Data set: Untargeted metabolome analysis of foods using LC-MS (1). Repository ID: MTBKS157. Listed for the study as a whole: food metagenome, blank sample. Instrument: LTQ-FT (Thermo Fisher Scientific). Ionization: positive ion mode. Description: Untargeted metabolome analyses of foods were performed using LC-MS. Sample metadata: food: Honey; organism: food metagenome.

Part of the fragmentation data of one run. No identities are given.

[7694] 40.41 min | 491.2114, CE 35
40-100%: 474.1343,330.1993. 10-40%: 456.1450,312.2092,329.1951,372.1115,438.9667. 0-10%: 438.1714,376.1530,480.5558,347.0529,457.0571,446.8790,378.3622,293.1690,433.2238,482.7092,348.2134.

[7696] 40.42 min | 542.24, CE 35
40-100%: 488.8870,506.8378,524.4601. 10-40%: 523.8201,453.1523,520.2184,470.9233,458.2003,309.3546,380.4064,363.3377. 0-10%: 340.3751,505.8604,482.3383,313.0048,498.2701,384.3044,411.2138.

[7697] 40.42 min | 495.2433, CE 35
40-100%: 477.2682,333.2639. 10-40%: 459.0536,315.2290,476.3188,485.8614,405.4013,479.2065,297.0714,280.2703. 0-10%: 451.4387,352.2157,442.2494,465.8139,313.1107,341.2482,403.1927,368.3870.

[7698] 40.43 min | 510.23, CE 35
40-100%: 492.2552. 10-40%: 474.3586,348.3361. 0-10%: 343.3134,483.4304,493.2510,450.6960,329.1360,301.1715,330.1475,321.1281,372.1684,500.5500,420.4653,186.1926,470.8124.

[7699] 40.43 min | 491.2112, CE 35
40-100%: 474.2995,330.1817,456.1574. 10-40%: 312.0678,294.1023,438.0246,328.2554,372.1560. 0-10%: 462.3849,348.1968,329.3794,347.2337,439.1610,311.1914,376.0419,432.2607,323.3436,482.9774.

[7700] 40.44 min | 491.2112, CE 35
40-100%: 475.2925,331.1199. 10-40%: 474.5186,457.2230,439.4796. 0-10%: 476.3560,440.2223,296.0844,463.4345,442.7046,186.8247,312.8928,404.8211,328.1793,420.1726,479.2793,374.3998,447.2971.

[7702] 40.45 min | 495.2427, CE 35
40-100%: 477.3029,476.3098. 10-40%: 297.1288,332.9793,314.9145,441.3413,325.0038,431.3275,153.0697,351.3389,458.1611. 0-10%: 435.0105,307.2583,405.2552,437.4228,271.1873,457.0405,205.1812.

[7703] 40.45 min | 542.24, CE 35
40-100%: 524.1857,489.1011. 10-40%: 506.3463,507.1434,452.8795,470.7059,380.3599,390.1893,488.3385,533.4362,518.7804,416.4766,504.8819,422.3530. 0-10%: 242.9086,264.2833,458.0571,272.0700.

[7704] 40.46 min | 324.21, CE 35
40-100%: 268.1537.

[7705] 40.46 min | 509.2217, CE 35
40-100%: 492.2287. 10-40%: 348.2194,474.2222. 0-10%: 500.8779,479.6733,493.3375,392.2376,421.1857,438.3948,420.2919,446.3712,284.1444,301.2113.

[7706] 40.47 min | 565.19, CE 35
40-100%: 547.3676. 10-40%: 546.3243,505.4045,475.1713,403.3294,385.3967. 0-10%: 493.3340,198.1968,439.0931,522.2986,510.9409,361.1722,394.1996,528.3762,520.5923,494.4799,538.4227,426.9471.

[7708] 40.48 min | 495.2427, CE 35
40-100%: 477.2430,333.1066. 10-40%: 315.0431,485.8306,476.3135,459.1933,478.3761,325.0020,331.9810,296.8171,330.9454,152.9998. 0-10%: 188.8723,334.2580,480.0797,340.2847,391.4230,289.0362.

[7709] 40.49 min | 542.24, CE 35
40-100%: 488.9846,524.3443,453.0135,507.2126. 10-40%: 471.1869,479.0665,506.1578,533.4124,287.3076,434.7874,523.6459,518.2999,276.9943. 0-10%: 443.5259,474.0195,418.7828,333.1741,257.2787.

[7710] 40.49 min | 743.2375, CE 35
40-100%: 581.2298,732.3475,662.7107,726.5848,640.4913,725.4760,716.7764,713.5219,530.9321,469.5500,611.3002,706.4443. 10-40%: 432.1397,627.3158,724.7630,589.3722,563.3017,689.8051.

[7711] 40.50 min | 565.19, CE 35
40-100%: 546.9869. 10-40%: 537.8737,403.2993,475.4783,481.3663,385.1014,521.4753,519.2389,264.0486,501.2141,529.3569,402.4753,505.4797,551.2941. 0-10%: 467.1304,374.9503,216.2412,383.8857.

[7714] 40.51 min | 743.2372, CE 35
40-100%: 623.0983,707.1599,725.4642,645.1375. 10-40%: 610.6138,429.2316,579.7552,548.6354,595.7885,605.1347,542.4218,630.2595,419.3385,521.2935,581.3712,479.2410,612.0997,683.3138.

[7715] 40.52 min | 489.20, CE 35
40-100%: 471.3586,327.1890,309.2327. 10-40%: 182.8665,453.2332,435.2075,290.9709,345.0495,363.9078,398.9713,445.3326,470.2553,401.4644. 0-10%: 387.9903,408.9211,165.0290,328.2481,462.2636.

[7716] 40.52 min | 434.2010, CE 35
40-100%: 294.9596,285.0944,259.0208. 10-40%: 416.2674,162.9624,255.0336,302.0029. 0-10%: 144.9020,241.0627,415.4615,200.9828,416.9497,248.9907,218.9840,272.1917,366.3656,230.9777,267.0125.

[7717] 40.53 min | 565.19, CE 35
40-100%: 547.2551,546.3271. 10-40%: 475.2668,403.3061,360.1344,505.1302,553.1154. 0-10%: 277.0648,353.4244,384.3007,516.4850,511.2866,415.2745,529.3089,555.4062,368.3107,506.3163,365.3290.

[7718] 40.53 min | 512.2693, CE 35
40-100%: 494.3422,476.3511,397.2106. 10-40%: 369.1364,431.3914,428.4028,464.1080,332.2358,503.7762,349.0219,392.1641,466.2730,427.1705,458.3137,423.2950,301.1274. 0-10%: 493.6635,365.1766.

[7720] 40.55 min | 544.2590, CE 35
40-100%: 491.2419,508.7494. 10-40%: 526.4399,490.5984,509.5977. 0-10%: 455.1961,500.2664,473.0661,424.2118,501.4764,507.7784,527.3133,346.3312,330.2812,489.1259,382.4090.

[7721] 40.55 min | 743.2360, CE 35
40-100%: 725.0231,727.6924,702.1985,689.3625,682.5919,563.1573,725.6824. 10-40%: 497.6859,375.0942,643.6639,435.0812,557.1901,579.6819. 0-10%: 515.9874.

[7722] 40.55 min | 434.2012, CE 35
40-100%: 294.9105,284.8567. 10-40%: 416.3942,258.8773,255.0452,240.8582,266.9962. 0-10%: 302.2758,218.9808,398.4114,231.1484,415.3119,239.1049,290.0200,272.0063,222.9520,277.3065,149.8551.

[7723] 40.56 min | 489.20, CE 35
40-100%: 471.3111,327.0972,453.1503. 10-40%: 345.1576,309.0198,291.0363,470.6749,399.1149,374.2000,435.0302,479.7697,443.2025,182.9742,430.2248. 0-10%: 477.2395,428.8601,318.3157,427.4956.

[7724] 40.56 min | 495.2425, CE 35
40-100%: 478.2358. 10-40%: 447.6790,415.0227,171.1700,153.0297,432.3278,298.2552,315.2574,337.0635,370.3822,355.7354,297.1434,463.2061,479.2250,471.3396,309.8517,333.1294,487.4192.

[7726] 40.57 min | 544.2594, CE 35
40-100%: 491.0286,509.1210,526.2569. 10-40%: 454.8699,508.2748,533.1629. 0-10%: 473.0963,311.3698,485.3936,365.1302,418.1047,382.3824,484.2846,383.2045,452.7585,527.3040,424.5221,498.2935.

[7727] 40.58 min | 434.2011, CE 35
40-100%: 295.0427,284.9703,416.4924. 10-40%: 258.8817,218.9283,240.9899,162.9952,255.0579,201.2094,231.1263,413.0542. 0-10%: 240.1208,302.1690,405.0808,335.1984,162.1445,248.9317,417.3994.

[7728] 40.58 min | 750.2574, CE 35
40-100%: 604.2982. 10-40%: 434.3111,714.3911,732.3893. 0-10%: 398.3418,666.3889,731.5180,736.8193,270.1810,416.1415,288.2744.

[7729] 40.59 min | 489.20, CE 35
40-100%: 471.1262,326.9380,398.8188. 10-40%: 290.9924,364.0498,480.7574,309.0871,452.8438,373.8897,429.7646,344.8435,351.0676,453.4865,435.3737. 0-10%: 428.9290,472.3633,418.2078,282.2561.

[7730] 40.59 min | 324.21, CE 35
40-100%: 268.2273. 0-10%: 212.0982,306.3585.

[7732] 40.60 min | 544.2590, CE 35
40-100%: 508.8839,491.0563. 10-40%: 526.4399,454.9691,525.7686,347.2423. 0-10%: 382.1744,364.2710,534.9642,310.8936,328.9459,362.2138,473.0651,400.2762.

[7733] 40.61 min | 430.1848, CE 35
40-100%: 326.1276. 10-40%: 412.3048. 0-10%: 368.1440.

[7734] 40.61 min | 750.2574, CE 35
40-100%: 604.2809. 10-40%: 714.2916,434.3019,732.3857. 0-10%: 731.5924,570.1541,288.2751,398.3062.

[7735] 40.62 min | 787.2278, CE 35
40-100%: 769.3866,768.3338,317.1320. 10-40%: 488.2281,479.1889,704.5174,777.8078,641.0574,417.6710,715.2768,727.2352,747.0338,557.1384,644.5341,590.3798,537.6603,359.1293,625.2125.

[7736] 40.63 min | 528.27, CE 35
40-100%: 510.3542,492.8118. 10-40%: 439.2773,444.3431,381.2980,519.6873,286.2986,474.4993,384.3962,402.3189,508.4776. 0-10%: 397.0947,458.9572,413.1412,350.0786,453.4437,471.2565,418.9087.

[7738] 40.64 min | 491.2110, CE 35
40-100%: 473.1902,311.2562,329.2440. 10-40%: 455.1200,347.0637,293.1970,376.1608. 0-10%: 474.2691,437.2605,419.0345,461.1847,185.0040,400.8312,377.0222,464.4147,235.1629,483.1596,203.0048.

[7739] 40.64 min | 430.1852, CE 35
40-100%: 326.1547. 10-40%: 412.2350. 0-10%: 368.1621,394.2092.

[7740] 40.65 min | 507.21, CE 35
40-100%: 489.2918,488.4384,327.1320,422.2864. 10-40%: 471.1885,345.0641,423.2257,497.7845,452.5517,308.9847,426.0611,355.2307. 0-10%: 416.6635,498.5433,463.4129,399.0793,462.4464,177.1728.

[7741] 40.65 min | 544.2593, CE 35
40-100%: 527.3834,492.1879,510.1566. 10-40%: 509.1982,528.4355,526.5042,383.2902,535.6734,405.0305,506.4407,501.4947,419.4377. 0-10%: 474.0439,483.4770,384.4102,347.1317,515.6984,310.1678.

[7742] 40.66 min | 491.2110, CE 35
40-100%: 474.2502,330.2389,312.2132,456.1613. 10-40%: 475.1730,376.0195,468.2651,482.9697,348.1216,439.1379,311.3223,294.3293,402.2738,379.1761,387.2637,279.9730,206.0326,448.7657.

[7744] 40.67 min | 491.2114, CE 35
40-100%: 473.1592,311.1997,329.1682,455.0928. 10-40%: 347.0993,293.0651,437.1613,376.2868,185.0499. 0-10%: 202.8331,328.2704,234.9562,474.2048,419.2701.

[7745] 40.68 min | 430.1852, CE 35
40-100%: 326.1686. 10-40%: 412.1327. 0-10%: 368.1491.

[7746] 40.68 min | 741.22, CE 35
40-100%: 723.2391,607.7131,704.7577,594.8643,579.0731,287.0486,625.5061. 10-40%: 679.4724,561.2243,432.9962,728.3058,490.2690,696.4298,431.2452,491.1263,271.2598,705.5793,697.4310.

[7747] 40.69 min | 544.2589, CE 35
40-100%: 527.3326,509.9102,492.2473. 10-40%: 501.4318,383.2684,491.4629,536.0231,417.2871,508.9417,528.4357,502.9498. 0-10%: 456.3028,259.1165,438.2461,419.0599,516.0892,517.8957,475.7568.

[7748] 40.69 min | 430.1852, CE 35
40-100%: 327.2708,413.1627. 10-40%: 326.2109. 0-10%: 369.2449,395.2107.

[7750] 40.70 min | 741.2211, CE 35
40-100%: 449.1930,594.9260,287.1622,696.6282,625.5203,722.6973,723.5836,607.4041. 10-40%: 626.3253,608.4982,716.8005,433.2064,561.2404,518.7953,714.8932,540.5941,577.2524,681.0173.

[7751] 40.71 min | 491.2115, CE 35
40-100%: 311.1707,473.2385,329.1737,347.0455,455.2798. 10-40%: 437.0666,293.1829,472.2386,185.0018,375.9668. 0-10%: 202.9241,419.0089,401.4057,474.3999,235.1541,400.3217,445.2901,253.2246.

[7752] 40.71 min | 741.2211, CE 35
40-100%: 724.4037,706.3760,287.1067. 10-40%: 288.0712,723.3400,626.2767,686.6898,640.8670,714.3968,562.2211,434.3645,607.9589,598.6434,627.5748. 0-10%: 579.7026,715.1859,676.8844,596.0349.

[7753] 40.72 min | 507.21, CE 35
40-100%: 489.1824,327.1858. 10-40%: 345.2181,435.0703,417.1631,201.1329,309.1898,453.3136,437.6935,434.4565,431.0896. 0-10%: 486.0932,471.2807,447.5030,445.3213,328.0470,358.4128,451.4267.

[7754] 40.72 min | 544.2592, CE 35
40-100%: 527.1614,492.1666,509.6960. 10-40%: 510.4365,501.3884,455.7325,528.0323,491.1664,365.2339,383.2578,437.0446,372.9911. 0-10%: 536.3796,523.5960,461.3745,478.2328,444.0548,481.0613.

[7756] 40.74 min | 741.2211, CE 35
40-100%: 287.0919,594.9818,723.3326. 10-40%: 449.2669,625.3398,577.2192,607.5022,432.9836,727.6398,722.5806,579.2838,647.2361. 0-10%: 429.2192,427.1623,475.3641,561.4793,720.6566,570.4705.

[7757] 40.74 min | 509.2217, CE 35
40-100%: 491.0983. 10-40%: 473.2067,347.1923. 0-10%: 329.2344,311.2092,448.8527,454.9073,499.9036,428.5269,465.1722,301.0806,417.0738,494.0941,296.0975,497.2033.

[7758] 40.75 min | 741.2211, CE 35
40-100%: 596.1379,724.3115,626.5692,706.3754,287.1295. 10-40%: 723.3463,718.6451,658.4345,692.1585,580.2568,329.3456,288.0995,625.4885,642.3470,562.4942,616.9879,733.8209,378.8915.

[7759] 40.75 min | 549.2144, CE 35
40-100%: 459.2673,531.2543,387.2025,489.2861. 10-40%: 429.3185. 0-10%: 532.3348,460.3384,490.4180,388.3896,369.1527,513.1642,441.2534,297.2832,471.3705.

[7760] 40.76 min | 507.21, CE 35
40-100%: 488.9744. 10-40%: 345.1253,327.0464,471.1025,309.2814. 0-10%: 493.1478,498.2697,480.0710,381.1880,422.4054,375.2440,420.4212,491.4400,463.3530,395.0194,182.9820,408.4398,303.0861.

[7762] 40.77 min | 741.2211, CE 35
40-100%: 596.0143,724.4880,723.6364,287.1093,626.4544,434.1260,705.6871,288.2283,607.4135,591.3027,698.9707,450.2502,433.1232. 10-40%: 580.2348,608.2464,414.0635,474.1964,706.4879.

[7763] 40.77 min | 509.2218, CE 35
40-100%: 491.2912. 10-40%: 347.1331,500.3061,473.2824,490.5903. 0-10%: 329.1102,301.2928,418.9899,311.2178,455.2734,463.4660,436.7770,328.0950,291.1699,305.3317.

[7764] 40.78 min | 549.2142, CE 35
40-100%: 459.2690,531.2977,387.2303,489.2661. 10-40%: 429.2147,532.3672. 0-10%: 460.2690,490.2626,388.3900,369.1741,297.2222,513.2241,530.2716,471.3167,519.2629,441.2968.

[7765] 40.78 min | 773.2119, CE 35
40-100%: 755.2596,759.4070,737.3807. 10-40%: 611.2714,729.4133,676.5222,731.3937,465.1649,303.1757,575.5109,700.6417,533.1506,473.4826,746.1761,452.3446,684.2971. 0-10%: 382.3828,736.5709.

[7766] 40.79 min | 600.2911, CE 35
40-100%: 582.4245. 10-40%: 546.3745,516.4383,564.3130. 0-10%: 528.5801,515.7750,572.9078,581.7850,438.3183,487.7416,506.5366,471.9932,421.2859,527.6319.

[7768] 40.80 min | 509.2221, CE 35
40-100%: 491.2077. 10-40%: 347.1017,473.2912,311.1451,329.0572. 0-10%: 492.3422,455.1929,481.2940,465.3135,488.3002,454.0547,301.2950,464.4954,500.6797,497.4804.

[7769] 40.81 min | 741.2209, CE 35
40-100%: 729.9297,707.3966,725.3952,597.3695,288.2313,623.4590,680.4343. 10-40%: 621.7645,711.4057,579.3298,683.5710,599.4619,627.3019,483.4578,677.3141,289.0754,661.7317,567.3513.

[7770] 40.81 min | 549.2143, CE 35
40-100%: 531.3450,459.2779,387.2326,489.2941. 10-40%: 429.2578,460.3814,532.3011. 0-10%: 490.2592,388.3300,297.1705,369.3629,519.2801.

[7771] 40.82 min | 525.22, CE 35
40-100%: 506.8490,363.1305,489.2415,481.2160,482.3408. 10-40%: 445.9768,411.3924,425.2178,381.2276,477.5069,465.2407,436.0662,362.2267,385.2812,497.4736,394.4564,311.1806,508.4717.

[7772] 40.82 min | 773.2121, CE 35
40-100%: 755.2458. 10-40%: 754.3654,465.2740,727.3862,542.5280,593.7867,315.0165,715.3013,736.6857,611.4592,303.3661,749.9420,440.1519,610.3439,678.5043,607.5306,674.3918,620.5339.

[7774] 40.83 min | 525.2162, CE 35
40-100%: 507.3755,363.1380. 10-40%: 508.3309,481.3679,489.0799,463.3984,462.7723,513.3881,444.9389,452.1948,249.0551,434.9167,405.4498,314.1645. 0-10%: 361.3699,402.9034,456.1732,385.0124.

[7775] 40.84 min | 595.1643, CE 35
40-100%: 287.1006,576.2949,449.0755,577.3011,415.1866. 10-40%: 433.1476,513.1495,479.3951,585.1595,321.0886,522.4937,559.1461,504.4337,423.9066,505.5278,582.6463,431.2121,521.7773.

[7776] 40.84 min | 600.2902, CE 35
40-100%: 582.3748,546.4898. 10-40%: 516.3569. 0-10%: 564.2176,545.8847,421.3334,528.3849,438.3162,381.3555,366.2607,504.3900,418.4277.

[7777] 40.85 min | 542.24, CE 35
40-100%: 524.2269,458.3646. 10-40%: 527.6701,506.5652,471.0539,524.9680,494.1297,507.3442,489.1052,499.7922,395.4377,406.6747,453.3341,428.4261,496.2491,379.1513. 0-10%: 304.8076,404.4727.

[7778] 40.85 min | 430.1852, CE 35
40-100%: 326.1565,327.1424. 10-40%: 413.2640,412.1708.

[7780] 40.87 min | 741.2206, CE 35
40-100%: 725.1974,287.1039,719.0878,597.2502,724.3341,633.4291. 10-40%: 450.9466,653.4266,288.1523,702.2232,489.2834,449.3895,644.1964,579.4449,705.1790,581.2922,716.2918,562.3391.

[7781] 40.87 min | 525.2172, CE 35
40-100%: 507.0707. 10-40%: 479.1450,362.6660,251.0852,489.3858,490.2277,378.2618,442.2670,329.1203,451.7258,369.4354,321.2331. 0-10%: 345.3787,494.6570,484.2199,239.0501,456.9489,233.9132.

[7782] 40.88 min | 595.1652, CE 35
40-100%: 577.4017,287.1515,576.3153. 10-40%: 449.1749,433.2680,559.2716,580.3347,504.5549,432.4265,541.3760,570.5928,258.1303. 0-10%: 535.4327,486.2044,551.5992,421.2858,587.0729,565.0901.

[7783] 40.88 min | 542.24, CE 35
40-100%: 523.8212,488.4303,525.0225,520.2391,498.3517,522.6186. 10-40%: 489.2573,415.9502,288.2248,481.4677,422.1307,507.1276,429.3401,458.0468,395.3946. 0-10%: 354.2328,381.3074,494.3919.
